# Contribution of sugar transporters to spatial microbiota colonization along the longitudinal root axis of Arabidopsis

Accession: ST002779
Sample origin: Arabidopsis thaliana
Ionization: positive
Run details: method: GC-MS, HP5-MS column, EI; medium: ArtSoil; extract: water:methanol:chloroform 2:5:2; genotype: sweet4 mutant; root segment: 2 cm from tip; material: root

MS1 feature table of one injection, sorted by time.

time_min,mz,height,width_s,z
12.34,218.1,6.4e3,2,1
12.34,100.0,4.9e3,2,-
12.34,204.1,4.4e3,3,-
12.34,213.1,3.4e3,2,-
12.34,141.0,2.9e3,2,-
12.34,232.1,2.1e3,2,-
12.34,217.1,8.1e3,2,-
12.34,220.0,2.3e3,2,-
12.34,201.0,2.0e3,2,-
12.34,102.0,2.1e3,3,-
12.35,86.0,2.4e3,3,-
12.35,229.0,2.0e3,2,-
12.35,174.1,1.6e4,2,-
12.35,175.1,3.9e3,2,-
12.35,197.1,2.9e3,2,-
12.35,286.1,1.8e3,2,-
12.37,377.1,5.5e3,2,1
12.37,397.2,7.6e3,2,1
12.38,117.0,9.2e3,2,-
12.38,129.0,4.8e3,2,-
12.38,132.0,4.3e3,3,-
12.39,257.2,9.7e3,2,1
12.39,145.0,2.0e3,3,-
12.40,211.0,3.3e3,2,1
12.41,283.0,2.3e3,3,1
12.44,214.2,3.6e3,2,-
12.46,189.1,7.1e3,2,-
12.46,403.2,5.8e3,2,-
12.46,281.0,2.9e3,4,-
12.46,404.1,2.6e3,1,-
12.46,221.0,7.3e3,2,1
12.46,341.0,2.1e3,2,1
12.47,415.0,2.1e3,2,1
12.47,326.1,8.2e3,2,-
12.47,327.0,3.9e3,2,-
12.47,414.1,2.1e3,2,-
12.48,271.0,3.0e3,2,1
12.50,232.0,2.6e3,2,-
12.50,83.0,2.1e3,2,-
12.50,231.1,9.0e3,2,-
12.50,355.0,5.9e3,2,1
12.50,205.1,4.1e3,5,-
12.50,335.1,2.3e3,2,1
12.50,219.0,2.2e3,2,-
12.50,333.1,2.1e3,2,1
12.51,157.0,1.9e3,3,-
12.55,243.1,5.0e3,2,-
12.55,233.1,2.2e3,2,-
12.55,190.0,1.9e3,2,-
12.55,204.1,4.1e3,4,-
12.55,306.1,2.4e3,2,-
12.55,217.1,8.0e3,5,1
12.55,191.0,3.9e3,4,-
12.56,307.1,2.1e3,2,-
12.63,307.1,7.2e3,2,1
12.63,275.1,3.5e3,2,1
12.64,217.1,1.6e4,2,-
12.65,245.1,1.2e4,4,-
12.66,173.0,1.9e3,2,-
12.67,157.0,1.9e3,3,-
12.67,133.0,1.7e4,2,-
12.67,258.1,1.6e4,2,-
12.67,159.0,1.5e4,2,1
12.67,189.1,1.4e4,2,-
12.67,115.0,1.2e4,2,-
12.67,190.1,1.0e4,2,-
12.67,130.0,1.0e4,2,-
12.67,118.0,9.4e3,2,-
12.67,215.1,9.2e3,2,-
12.67,348.2,8.9e3,2,-
12.67,333.1,8.5e3,2,-
12.67,243.1,7.9e3,2,-
12.67,204.1,7.5e3,2,-
12.67,114.1,6.8e3,2,-
12.67,203.0,6.3e3,2,-
12.67,128.0,5.7e3,2,-
12.67,335.1,5.5e3,2,-
12.67,259.1,5.4e3,2,-
12.67,101.0,4.9e3,2,-
12.67,191.1,4.7e3,4,-
12.67,316.1,4.4e3,2,-
12.67,349.1,4.0e3,2,-
12.67,169.0,3.4e3,2,-
12.67,334.1,3.3e3,2,-
12.67,174.0,3.2e3,2,-
12.67,86.0,2.3e3,4,-
12.67,98.0,2.1e3,2,-
12.67,171.0,2.0e3,3,-
12.67,206.1,1.9e3,2,-
12.67,158.0,1.8e3,2,-
12.67,103.0,1.5e4,2,1
12.67,213.1,1.2e4,2,-
12.67,246.1,9.3e3,2,-
12.67,72.1,6.8e3,2,-
12.67,216.1,6.6e3,2,-
12.67,129.0,5.5e3,3,-
12.67,172.1,4.9e3,2,-
12.67,144.0,4.7e3,2,-
12.67,221.1,4.6e3,3,-
12.67,102.0,4.1e3,2,-
